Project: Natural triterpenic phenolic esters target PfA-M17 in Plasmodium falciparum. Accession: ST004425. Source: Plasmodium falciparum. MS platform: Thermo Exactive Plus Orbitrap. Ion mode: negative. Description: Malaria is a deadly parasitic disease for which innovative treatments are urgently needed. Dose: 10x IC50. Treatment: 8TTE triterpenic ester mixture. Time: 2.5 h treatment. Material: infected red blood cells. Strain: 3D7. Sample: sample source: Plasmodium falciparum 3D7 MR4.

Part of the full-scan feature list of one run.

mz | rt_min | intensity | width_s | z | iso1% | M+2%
87.045 | 7.41 | 5.9e6 | 3 | - | - | -
96.969 | 7.54 | 4.5e7 | 5 | - | - | -
289.032 | 7.54 | 1.5e7 | 8 | 1 | 8 | 2
304.114 | 7.58 | 8.5e6 | 7 | 1 | 12 | 1
259.021 | 7.59 | 1.6e7 | 16 | - | - | -
229.011 | 7.61 | 1.1e7 | 8 | 1 | 6 | 2
96.969 | 7.67 | 1.7e7 | 5 | - | - | -
132.946 | 7.67 | 5.8e6 | 7 | - | - | -
132.946 | 7.69 | 5.8e6 | 11 | - | - | -
171.006 | 7.73 | 1.8e7 | 2 | - | - | -
197.807 | 7.73 | 6.6e6 | 4 | 1 | 2 | 48
171.006 | 7.78 | 4.8e7 | 5 | 1 | 0 | 1
200.097 | 7.82 | 6.7e6 | 20 | - | - | -
89.024 | 7.85 | 2.9e7 | 2 | 1 | 2 | -
89.024 | 7.87 | 9.4e7 | 3 | 1 | 4 | 1
89.024 | 7.88 | 8.3e7 | 2 | 1 | 4 | 1
146.045 | 7.88 | 1.0e7 | 6 | 1 | 6 | 1
184.001 | 7.88 | 9.1e6 | 5 | 1 | 0 | 1
89.024 | 7.90 | 9.8e7 | 2 | 1 | 3 | 1
89.024 | 7.91 | 9.8e7 | 2 | 1 | 0 | 1
89.024 | 7.92 | 9.5e7 | 4 | 1 | 0 | 1
89.024 | 7.98 | 2.0e7 | 3 | - | - | -
256.160 | 8.02 | 3.3e7 | 20 | 1 | 14 | 68
200.097 | 8.08 | 7.0e6 | 7 | - | - | -
128.035 | 8.14 | 3.1e7 | 2 | 1 | 3 | -
144.030 | 8.15 | 2.0e7 | 2 | 1 | 6 | 1
200.097 | 8.16 | 8.2e6 | 26 | 1 | 9 | 70
87.045 | 8.16 | 5.8e6 | 5 | - | - | -
128.035 | 8.17 | 9.4e7 | 4 | 1 | 6 | 1
126.019 | 8.17 | 1.2e7 | 4 | 1 | 5 | 2
126.019 | 8.19 | 1.2e7 | 6 | 1 | 5 | 1
128.035 | 8.24 | 2.1e7 | 3 | - | - | -
87.045 | 8.24 | 5.6e6 | 3 | - | - | -
87.045 | 8.28 | 6.1e6 | 4 | - | - | -
87.045 | 8.29 | 6.4e6 | 2 | - | - | -
87.045 | 8.33 | 6.5e6 | 5 | - | - | -
89.024 | 8.33 | 6.3e6 | 2 | - | - | -
141.016 | 8.35 | 7.6e6 | 4 | - | - | -
89.024 | 8.36 | 6.7e6 | 5 | - | - | -
89.024 | 8.40 | 6.8e6 | 9 | - | - | -
247.093 | 8.52 | 1.3e7 | 7 | 1 | 10 | 1
141.016 | 8.52 | 8.1e6 | 2 | - | - | -
87.045 | 8.62 | 7.2e6 | 5 | - | - | -
141.016 | 8.62 | 6.4e6 | 3 | - | - | -
306.075 | 8.67 | 1.4e8 | 9 | 1 | 12 | 4
87.045 | 8.68 | 6.9e6 | 3 | - | - | -
87.045 | 8.73 | 7.5e6 | 4 | - | - | -
141.016 | 8.79 | 1.2e7 | 11 | - | - | -
96.969 | 8.83 | 5.7e6 | 12 | - | - | -
87.045 | 8.86 | 7.9e6 | 17 | - | - | -
141.016 | 8.88 | 1.5e7 | 3 | - | - | -
87.045 | 8.88 | 7.2e6 | 3 | - | - | -
141.016 | 8.92 | 1.6e7 | 4 | - | - | -
87.045 | 8.96 | 7.0e6 | 3 | - | - | -
87.045 | 9.01 | 7.1e6 | 4 | - | - | -
87.045 | 9.03 | 7.4e6 | 7 | - | - | -
141.016 | 9.06 | 1.7e7 | 10 | 1 | 5 | -
87.045 | 9.11 | 7.3e6 | 8 | - | - | -
141.016 | 9.13 | 1.4e7 | 5 | - | - | -
146.965 | 9.15 | 1.2e7 | 4 | - | - | -
124.983 | 9.16 | 1.0e7 | 2 | - | - | -
87.045 | 9.18 | 6.5e6 | 6 | - | - | -
124.984 | 9.19 | 1.5e7 | 2 | - | - | -
124.983 | 9.21 | 1.6e7 | 5 | 1 | 0 | 1
146.965 | 9.22 | 1.4e7 | 2 | - | - | -
146.965 | 9.25 | 1.5e7 | 4 | - | - | -
141.016 | 9.30 | 1.5e7 | 5 | - | - | -
155.009 | 9.32 | 5.7e6 | 6 | 1 | 6 | 1
103.040 | 9.34 | 5.9e6 | 4 | - | - | -
141.016 | 9.35 | 2.0e7 | 6 | - | - | -
87.045 | 9.36 | 8.0e6 | 15 | - | - | -
141.016 | 9.42 | 2.0e7 | 3 | 1 | 5 | -
103.040 | 9.42 | 6.9e6 | 6 | 1 | 5 | -
141.016 | 9.45 | 2.0e7 | 4 | 1 | 5 | 1
87.008 | 9.45 | 8.8e6 | 4 | - | - | -
87.045 | 9.45 | 8.2e6 | 4 | 1 | 4 | -
103.040 | 9.45 | 7.1e6 | 4 | 1 | 5 | -
103.040 | 9.50 | 6.9e6 | 4 | - | - | -
249.054 | 9.53 | 9.5e6 | 7 | 1 | 8 | 6
662.100 | 9.71 | 5.4e7 | 8 | 1 | 24 | 4
662.601 | 9.72 | 8.3e6 | 7 | 1 | 10 | -
141.016 | 9.77 | 6.4e6 | 3 | - | - | -
141.017 | 9.83 | 1.2e7 | 6 | - | - | -
141.017 | 9.90 | 1.3e7 | 3 | - | - | -
317.057 | 9.92 | 1.5e7 | 13 | 1 | 9 | 5
141.017 | 9.92 | 1.4e7 | 8 | - | - | -
141.017 | 10.05 | 1.4e7 | 9 | - | - | -
214.181 | 10.15 | 4.4e7 | 16 | 1 | 13 | -
323.028 | 10.17 | 4.7e7 | 7 | 1 | 11 | 2
214.181 | 10.18 | 4.6e7 | 3 | - | - | -
215.184 | 10.23 | 6.0e6 | 5 | - | - | -
214.181 | 10.26 | 4.6e7 | 4 | - | - | -
214.181 | 10.29 | 4.9e7 | 5 | 1 | 13 | -
141.016 | 10.29 | 1.5e7 | 11 | 1 | 5 | 1
296.183 | 10.29 | 5.7e6 | 28 | 1 | 15 | 1
215.184 | 10.34 | 5.9e6 | 5 | - | - | -
347.039 | 10.38 | 2.6e7 | 5 | 1 | 11 | 1
362.050 | 10.38 | 9.8e6 | 4 | 1 | 11 | 1
317.057 | 10.40 | 2.6e7 | 2 | 1 | 9 | 5
261.037 | 10.42 | 6.1e7 | 4 | 1 | 7 | 2
259.022 | 10.42 | 9.6e6 | 3 | 1 | 7 | 10
217.002 | 10.42 | 7.0e6 | 3 | - | - | -
217.002 | 10.47 | 1.4e7 | 3 | 1 | 7 | 1
217.002 | 10.50 | 1.4e7 | 11 | 1 | 7 | 1
141.017 | 10.51 | 1.0e7 | 7 | - | - | -
141.017 | 10.58 | 1.0e7 | 12 | - | - | -
214.181 | 10.67 | 1.3e7 | 5 | - | - | -
217.002 | 10.69 | 8.3e6 | 12 | - | - | -
141.017 | 10.76 | 8.3e6 | 4 | - | - | -
214.181 | 10.86 | 2.2e7 | 14 | 1 | 13 | -
141.017 | 10.95 | 8.1e6 | 4 | - | - | -
214.181 | 10.96 | 2.4e7 | 13 | 1 | 12 | -
117.019 | 10.99 | 2.5e7 | 2 | 1 | 8 | -
117.019 | 11.01 | 6.5e7 | 3 | 1 | 3 | 1
117.019 | 11.04 | 8.2e7 | 2 | 1 | 0 | 1
117.019 | 11.06 | 7.3e7 | 5 | 1 | 0 | -
141.017 | 11.16 | 7.6e6 | 2 | - | - | -
214.181 | 11.17 | 2.7e7 | 4 | - | - | -
214.181 | 11.23 | 2.8e7 | 3 | - | - | -
214.181 | 11.28 | 3.1e7 | 3 | - | - | -
177.076 | 11.31 | 6.8e6 | 34 | 1 | 8 | -
141.016 | 11.35 | 7.6e6 | 3 | - | - | -
346.055 | 11.39 | 1.1e7 | 6 | 1 | 11 | 1
214.181 | 11.41 | 3.8e7 | 8 | 1 | 13 | 1
141.016 | 11.50 | 8.2e6 | 10 | - | - | -
173.081 | 11.59 | 7.2e6 | 10 | - | - | -
141.016 | 11.67 | 7.5e6 | 13 | - | - | -
173.081 | 11.70 | 8.9e6 | 7 | - | - | -
169.048 | 11.77 | 1.9e7 | 27 | 1 | 7 | 1
218.139 | 11.81 | 6.0e6 | 8 | - | - | -
233.102 | 11.82 | 2.5e7 | 31 | 1 | 11 | 1
261.133 | 11.82 | 1.5e7 | 20 | 1 | 14 | 1
197.079 | 11.82 | 6.9e6 | 23 | 1 | 10 | -
261.072 | 11.83 | 5.9e6 | 6 | 1 | 10 | 1
218.139 | 11.92 | 6.7e6 | 6 | - | - | -
247.056 | 11.93 | 8.5e6 | 5 | 1 | 9 | 1
214.181 | 11.99 | 1.6e7 | 8 | - | - | -
173.081 | 11.99 | 1.3e7 | 32 | 1 | 9 | 1
175.035 | 12.00 | 2.9e7 | 2 | - | - | -
177.076 | 12.01 | 6.7e6 | 6 | 1 | 8 | -
132.030 | 12.02 | 1.7e7 | 3 | - | - | -
176.038 | 12.04 | 8.6e6 | 3 | 1 | 21 | -
177.076 | 12.05 | 7.0e6 | 5 | - | - | -
175.035 | 12.07 | 1.6e8 | 6 | - | - | -
132.030 | 12.07 | 3.6e7 | 4 | 1 | 4 | 1
351.078 | 12.07 | 1.6e7 | 6 | 1 | 11 | 2
132.030 | 12.10 | 3.6e7 | 3 | - | - | -
261.133 | 12.13 | 8.6e6 | 15 | - | - | -
177.076 | 12.13 | 7.0e6 | 3 | - | - | -
214.181 | 12.20 | 1.6e7 | 9 | - | - | -
218.139 | 12.20 | 8.5e6 | 14 | - | - | -
169.048 | 12.22 | 2.0e7 | 14 | - | - | -
133.014 | 12.25 | 5.6e6 | 3 | - | - | -
218.139 | 12.27 | 9.1e6 | 7 | 1 | 11 | 1
246.170 | 12.27 | 8.2e6 | 34 | 1 | 13 | 1
197.079 | 12.27 | 7.9e6 | 13 | 1 | 9 | 1
191.092 | 12.31 | 5.9e6 | 5 | 1 | 10 | -
115.003 | 12.32 | 9.8e6 | 3 | 1 | 9 | -
115.003 | 12.34 | 1.6e7 | 2 | 1 | 6 | 2
133.014 | 12.36 | 2.8e8 | 5 | 1 | 0 | 1
115.003 | 12.36 | 2.1e7 | 2 | 1 | 5 | 1
134.017 | 12.37 | 1.2e7 | 7 | - | - | -
133.014 | 12.38 | 2.7e8 | 5 | 1 | 0 | 1
115.003 | 12.39 | 2.0e7 | 4 | 1 | 5 | -
191.092 | 12.40 | 1.8e7 | 4 | 1 | 10 | -
147.029 | 12.40 | 6.0e6 | 2 | 1 | 10 | -
147.029 | 12.43 | 2.4e7 | 2 | 1 | 6 | 1
191.092 | 12.44 | 3.0e7 | 2 | 1 | 6 | -
218.139 | 12.44 | 7.4e6 | 5 | - | - | -
133.014 | 12.45 | 7.3e7 | 2 | - | - | -
147.029 | 12.45 | 2.8e7 | 2 | 1 | 6 | 1
169.048 | 12.46 | 1.3e7 | 10 | - | - | -
138.055 | 12.47 | 6.9e6 | 3 | - | - | -
191.092 | 12.48 | 4.0e7 | 3 | 1 | 10 | -
214.181 | 12.48 | 1.6e7 | 6 | - | - | -
218.139 | 12.48 | 8.1e6 | 3 | - | - | -
233.102 | 12.48 | 5.7e6 | 3 | - | - | -
173.081 | 12.48 | 5.6e6 | 3 | - | - | -
138.056 | 12.49 | 1.0e7 | 4 | 1 | 8 | -
528.266 | 12.50 | 1.3e7 | 8 | 1 | 25 | 3
191.092 | 12.52 | 4.7e7 | 2 | 1 | 8 | -
191.092 | 12.59 | 5.9e7 | 4 | 1 | 9 | 1
214.181 | 12.60 | 1.6e7 | 8 | 1 | 0 | -
169.048 | 12.60 | 1.3e7 | 25 | - | - | -
141.016 | 12.61 | 6.5e6 | 26 | - | - | -
214.181 | 12.67 | 1.6e7 | 16 | - | - | -
151.039 | 12.77 | 6.7e6 | 5 | 1 | 9 | -
261.072 | 12.78 | 5.8e7 | 5 | 1 | 10 | 1
275.088 | 12.79 | 1.3e7 | 6 | 1 | 12 | 2
188.056 | 12.81 | 7.7e6 | 6 | 1 | 8 | 1
231.061 | 12.82 | 8.7e6 | 5 | 1 | 10 | 1
245.077 | 12.82 | 6.7e6 | 6 | 1 | 10 | 1
214.181 | 12.91 | 1.4e7 | 6 | - | - | -
233.102 | 12.91 | 7.3e6 | 25 | - | - | -
191.092 | 12.93 | 9.0e6 | 4 | - | - | -
145.014 | 12.93 | 5.7e6 | 2 | - | - | -
191.092 | 12.98 | 9.3e6 | 5 | - | - | -
145.014 | 12.99 | 3.6e7 | 5 | 1 | 6 | 1
173.081 | 12.99 | 6.2e6 | 6 | - | - | -
611.142 | 13.05 | 8.5e7 | 7 | 1 | 25 | 7
305.068 | 13.05 | 4.6e7 | 7 | 2 | 26 | -
214.181 | 13.13 | 1.2e7 | 5 | - | - | -
191.092 | 13.14 | 9.6e6 | 5 | - | - | -
169.048 | 13.19 | 5.9e6 | 20 | 1 | 7 | 1
214.181 | 13.20 | 1.5e7 | 8 | 1 | 13 | -
259.129 | 13.21 | 8.6e6 | 5 | 1 | 13 | 24
338.065 | 13.22 | 1.0e7 | 5 | 1 | 11 | 4
354.060 | 13.25 | 9.4e6 | 6 | 1 | 11 | 5
228.196 | 13.34 | 2.4e7 | 14 | 1 | 14 | 1
191.092 | 13.35 | 9.6e7 | 8 | 1 | 9 | 1
191.020 | 13.40 | 6.4e7 | 3 | 1 | 6 | -
191.019 | 13.43 | 7.2e7 | 4 | 1 | 7 | 1
246.061 | 13.47 | 7.9e6 | 5 | 1 | 10 | 1
275.017 | 13.52 | 1.4e7 | 9 | 1 | 7 | 2
191.092 | 13.54 | 1.6e7 | 10 | - | - | -
338.988 | 13.59 | 3.7e7 | 4 | 1 | 7 | 2
565.046 | 13.60 | 4.8e7 | 5 | 1 | 17 | 4
184.985 | 13.61 | 7.7e7 | 2 | 1 | 4 | -
191.019 | 13.61 | 3.8e7 | 8 | - | - | -
174.956 | 13.62 | 2.1e8 | 2 | 1 | 0 | -
514.951 | 13.62 | 7.6e6 | 3 | 1 | 8 | 4
370.977 | 13.63 | 2.5e7 | 5 | 1 | 7 | 3
360.948 | 13.65 | 3.1e7 | 5 | 1 | 5 | 3
606.072 | 13.67 | 1.0e7 | 7 | 1 | 18 | 5
156.945 | 13.69 | 4.4e7 | 5 | - | - | -
878.809 | 13.69 | 7.2e6 | 7 | 1 | 9 | 5
232.045 | 13.69 | 7.1e6 | 3 | 1 | 9 | 2
174.956 | 13.70 | 6.2e8 | 7 | 1 | 0 | 1
350.919 | 13.70 | 2.8e8 | 9 | 1 | 3 | 2
526.883 | 13.70 | 1.1e8 | 9 | 1 | 4 | 4
702.846 | 13.70 | 3.3e7 | 7 | 1 | 7 | 4
191.019 | 13.70 | 2.7e7 | 7 | - | - | -
175.959 | 13.70 | 6.9e6 | 10 | - | - | -
790.828 | 13.70 | 6.5e6 | 6 | 1 | 10 | -
156.945 | 13.71 | 4.2e7 | 7 | - | - | -
474.032 | 13.75 | 9.6e6 | 6 | 1 | 12 | 3
174.960 | 13.75 | 5.6e6 | 5 | - | - | -
246.061 | 13.76 | 4.0e7 | 2 | 1 | 10 | -
298.069 | 13.76 | 1.9e7 | 6 | 1 | 10 | 1
191.092 | 13.76 | 8.9e6 | 4 | - | - | -
173.009 | 13.77 | 5.8e7 | 4 | 1 | 6 | -
174.956 | 13.78 | 4.8e8 | 7 | - | - | -
191.092 | 13.79 | 9.3e6 | 3 | - | - | -
246.061 | 13.80 | 5.6e7 | 3 | 1 | 10 | 1
191.019 | 13.85 | 2.0e7 | 18 | - | - | -
402.994 | 13.86 | 1.1e7 | 5 | 1 | 10 | 2
156.946 | 13.89 | 1.4e7 | 3 | - | - | -
264.942 | 13.91 | 2.4e7 | 5 | 1 | 3 | 5
166.975 | 13.91 | 1.5e7 | 4 | 1 | 3 | 1
272.923 | 13.92 | 3.7e7 | 6 | 1 | 1 | 4
194.927 | 13.92 | 2.3e7 | 6 | 1 | 0 | 9
448.887 | 13.92 | 1.1e7 | 6 | 1 | 2 | 4
214.180 | 13.95 | 6.1e6 | 7 | - | - | -
173.082 | 13.97 | 4.4e7 | 7 | 1 | 9 | -
156.945 | 13.97 | 1.4e7 | 5 | - | - | -
191.092 | 13.99 | 1.3e7 | 18 | - | - | -
155.071 | 13.99 | 5.8e6 | 4 | - | - | -
171.066 | 14.04 | 7.9e6 | 4 | 1 | 9 | -
155.071 | 14.05 | 3.4e7 | 4 | - | - | -
214.181 | 14.05 | 1.4e7 | 11 | 1 | 13 | 1
155.071 | 14.08 | 4.5e7 | 7 | 1 | 0 | 1
175.096 | 14.09 | 1.5e7 | 5 | 1 | 8 | 1
276.987 | 14.11 | 1.6e7 | 2 | - | - | -
145.086 | 14.11 | 8.5e6 | 4 | - | - | -
601.984 | 14.14 | 1.0e7 | 6 | 1 | 12 | 4
191.019 | 14.14 | 1.0e7 | 8 | - | - | -
276.987 | 14.15 | 4.0e7 | 5 | 1 | 5 | 2
426.021 | 14.15 | 3.9e7 | 6 | 1 | 11 | 2
145.086 | 14.18 | 2.5e7 | 7 | 1 | 8 | 1
173.081 | 14.18 | 9.3e6 | 4 | - | - | -
191.092 | 14.18 | 6.0e6 | 9 | - | - | -
155.071 | 14.20 | 3.0e7 | 5 | 1 | 0 | -
156.945 | 14.22 | 6.5e6 | 9 | - | - | -
143.034 | 14.25 | 1.2e7 | 3 | 1 | 7 | 1
173.081 | 14.25 | 8.5e6 | 5 | - | - | -
214.181 | 14.25 | 5.8e6 | 3 | - | - | -
143.034 | 14.26 | 1.1e7 | 5 | 1 | 7 | 1
305.044 | 14.30 | 3.9e7 | 6 | 1 | 11 | 4
232.155 | 14.41 | 6.0e6 | 9 | - | - | -
214.181 | 14.41 | 5.7e6 | 20 | - | - | -
174.956 | 14.47 | 6.3e7 | 5 | - | - | -
173.081 | 14.48 | 5.7e6 | 12 | - | - | -
320.061 | 14.52 | 6.8e6 | 6 | 1 | 14 | 2
145.086 | 14.53 | 8.3e6 | 18 | - | - | -
305.044 | 14.56 | 6.9e7 | 7 | 1 | 11 | 5
232.155 | 14.62 | 1.4e7 | 8 | - | - | -
157.086 | 14.67 | 1.7e7 | 2 | - | - | -
157.086 | 14.71 | 4.7e7 | 2 | 1 | 7 | 1
159.102 | 14.72 | 7.2e7 | 2 | - | - | -
121.029 | 14.72 | 1.2e7 | 6 | 1 | 7 | -
174.956 | 14.73 | 4.8e7 | 3 | - | - | -
157.087 | 14.74 | 4.8e7 | 4 | 1 | 9 | -
159.102 | 14.78 | 1.6e8 | 5 | 1 | 9 | 1
319.212 | 14.78 | 6.4e6 | 6 | 1 | 18 | 1
165.019 | 14.80 | 8.5e6 | 3 | 1 | 10 | 1
155.071 | 14.87 | 3.0e7 | 3 | 1 | 9 | 1
159.102 | 14.88 | 3.6e7 | 3 | 1 | 9 | -
145.086 | 14.90 | 4.0e7 | 7 | 1 | 8 | -
173.081 | 14.96 | 7.3e7 | 3 | 1 | 9 | -
159.102 | 14.96 | 3.0e7 | 5 | - | - | -
144.066 | 14.96 | 7.2e6 | 6 | 1 | 7 | -
174.085 | 14.97 | 6.9e6 | 4 | 1 | 9 | -
111.081 | 14.98 | 1.4e7 | 3 | 1 | 8 | -
173.081 | 14.99 | 7.3e7 | 2 | 1 | 9 | 1
111.081 | 15.00 | 1.5e7 | 5 | 1 | 8 | -
288.181 | 15.02 | 1.8e7 | 11 | 1 | 15 | 1
159.102 | 15.02 | 1.7e7 | 5 | - | - | -
174.956 | 15.03 | 3.7e7 | 4 | - | - | -
481.975 | 15.05 | 5.1e7 | 5 | 1 | 10 | 3
465.981 | 15.06 | 5.7e6 | 6 | 1 | 10 | 2
175.097 | 15.07 | 8.4e6 | 2 | - | - | -
174.956 | 15.08 | 3.9e7 | 5 | - | - | -
173.081 | 15.09 | 2.0e7 | 5 | - | - | -
175.097 | 15.10 | 1.0e7 | 4 | 1 | 8 | 1
264.943 | 15.14 | 7.1e6 | 7 | 1 | 4 | 2
264.958 | 15.14 | 5.7e6 | 6 | - | - | -
187.097 | 15.16 | 5.9e6 | 4 | 1 | 11 | -
264.951 | 15.17 | 5.4e8 | 4 | 1 | 4 | 2
530.909 | 15.17 | 1.1e8 | 5 | 1 | 7 | 4
166.974 | 15.17 | 1.2e7 | 5 | - | - | -
137.024 | 15.19 | 5.7e6 | 5 | 1 | 8 | -
440.915 | 15.20 | 1.9e7 | 9 | - | - | -
156.102 | 15.23 | 6.5e6 | 9 | 1 | 9 | -
174.956 | 15.24 | 3.6e7 | 5 | - | - | -
170.082 | 15.24 | 1.3e7 | 6 | 1 | 9 | -
143.071 | 15.26 | 2.3e7 | 2 | 1 | 9 | 1
185.081 | 15.27 | 6.9e6 | 3 | 1 | 10 | -
143.071 | 15.28 | 2.5e7 | 6 | 1 | 8 | 1
521.981 | 15.28 | 2.3e7 | 5 | 1 | 10 | 3
442.016 | 15.28 | 6.1e6 | 6 | 1 | 11 | 3
159.102 | 15.29 | 8.0e6 | 2 | - | - | -
482.959 | 15.30 | 1.5e8 | 5 | 1 | 10 | 4
402.994 | 15.30 | 1.7e7 | 6 | 1 | 10 | 2
240.976 | 15.30 | 6.3e6 | 5 | 1 | 4 | -
252.490 | 15.33 | 7.2e6 | 2 | 1 | 4 | -
505.986 | 15.38 | 2.7e8 | 7 | 1 | 13 | 3
174.956 | 15.38 | 2.5e7 | 3 | - | - | -
426.021 | 15.38 | 2.5e7 | 7 | 1 | 12 | 2
252.490 | 15.38 | 1.2e7 | 6 | - | - | -
159.102 | 15.39 | 8.0e6 | 9 | - | - | -
480.981 | 15.43 | 9.0e6 | 6 | 1 | 11 | -
154.123 | 15.44 | 6.2e6 | 5 | 1 | 10 | -
489.992 | 15.52 | 6.5e6 | 7 | 1 | 11 | 3
404.264 | 15.52 | 6.4e6 | 6 | 1 | 22 | 2
286.238 | 15.72 | 1.5e7 | 8 | 1 | 17 | 1
319.212 | 16.17 | 5.6e6 | 6 | 1 | 17 | 1
286.238 | 16.32 | 6.5e6 | 7 | 1 | 17 | 1
406.280 | 16.41 | 8.3e6 | 9 | 1 | 22 | 3
420.259 | 16.41 | 5.9e6 | 6 | 1 | 23 | 3
634.319 | 16.44 | 5.9e6 | 8 | 1 | 31 | 6
287.197 | 16.49 | 5.6e6 | 9 | 1 | 15 | 1
300.253 | 16.68 | 2.9e7 | 3 | - | - | -
300.253 | 16.73 | 4.5e7 | 3 | - | - | -
359.254 | 16.87 | 8.8e6 | 11 | 1 | 20 | 2
286.238 | 16.89 | 1.4e7 | 9 | 1 | 17 | 1
300.253 | 16.93 | 8.4e7 | 5 | 1 | 19 | 2
317.243 | 17.00 | 2.6e7 | 7 | 1 | 19 | 1
429.368 | 17.04 | 5.9e6 | 12 | 1 | 27 | 4
288.181 | 17.07 | 4.7e7 | 8 | 1 | 16 | 1
270.243 | 17.08 | 2.3e7 | 14 | 1 | 17 | 1
264.196 | 17.10 | 6.0e6 | 8 | 1 | 17 | 1
284.222 | 17.15 | 3.5e7 | 9 | 1 | 17 | 1
272.186 | 17.21 | 9.5e6 | 6 | 1 | 15 | 1
353.048 | 17.31 | 1.8e7 | 6 | 1 | 21 | 4
261.134 | 17.43 | 8.1e6 | 5 | 1 | 13 | 1
275.025 | 17.46 | 9.9e6 | 5 | 1 | 11 | 36
254.139 | 17.46 | 7.7e6 | 6 | 1 | 14 | -
270.243 | 17.52 | 2.8e7 | 6 | 1 | 17 | 1
288.181 | 17.54 | 5.0e7 | 7 | 1 | 16 | 1
300.253 | 17.60 | 3.2e7 | 3 | - | - | -
300.253 | 17.64 | 4.5e7 | 4 | 1 | 19 | 1
469.291 | 17.68 | 6.2e6 | 5 | 1 | 28 | -
453.296 | 17.72 | 1.1e8 | 4 | 1 | 27 | 4
439.317 | 17.72 | 1.1e7 | 6 | 1 | 26 | 3
272.186 | 17.73 | 2.5e7 | 7 | 1 | 15 | 1
471.306 | 17.73 | 1.1e7 | 6 | 1 | 26 | 4
507.342 | 17.74 | 9.0e6 | 6 | 1 | 30 | 5
499.301 | 17.76 | 4.1e7 | 5 | 1 | 27 | 5
340.212 | 17.76 | 1.5e7 | 7 | 1 | 19 | 2
455.311 | 17.76 | 1.1e7 | 8 | 1 | 28 | 3
272.150 | 17.79 | 1.3e7 | 6 | 1 | 15 | 1
298.202 | 17.88 | 2.1e7 | 6 | 1 | 17 | 1
292.176 | 17.90 | 9.2e6 | 8 | 1 | 14 | -
284.259 | 17.90 | 1.1e8 | 2 | - | - | -
300.253 | 17.90 | 6.5e7 | 6 | 1 | 19 | 1
569.524 | 17.95 | 3.2e7 | 5 | 1 | 36 | 7
345.279 | 17.95 | 8.1e6 | 6 | 1 | 4 | 72
284.259 | 17.96 | 3.6e8 | 6 | 1 | 19 | 2
346.276 | 17.96 | 3.3e7 | 7 | 1 | 18 | 2
316.175 | 17.96 | 2.2e7 | 6 | 1 | 16 | 1
541.421 | 17.96 | 1.3e7 | 5 | 1 | 32 | 6
289.184 | 18.03 | 1.1e7 | 3 | - | - | -
513.426 | 18.05 | 2.9e7 | 5 | 1 | 33 | 5
471.342 | 18.05 | 5.8e6 | 4 | 1 | 25 | 3
288.180 | 18.05 | 8.7e7 | 5 | 1 | 16 | 1
358.259 | 18.06 | 1.1e7 | 6 | 1 | 19 | 2
340.212 | 18.07 | 1.4e7 | 6 | 1 | 20 | 2
455.311 | 18.09 | 2.7e7 | 9 | 1 | 27 | 4
300.217 | 18.09 | 8.8e6 | 6 | 1 | 17 | -
450.297 | 18.09 | 8.1e6 | 4 | 1 | 26 | 3
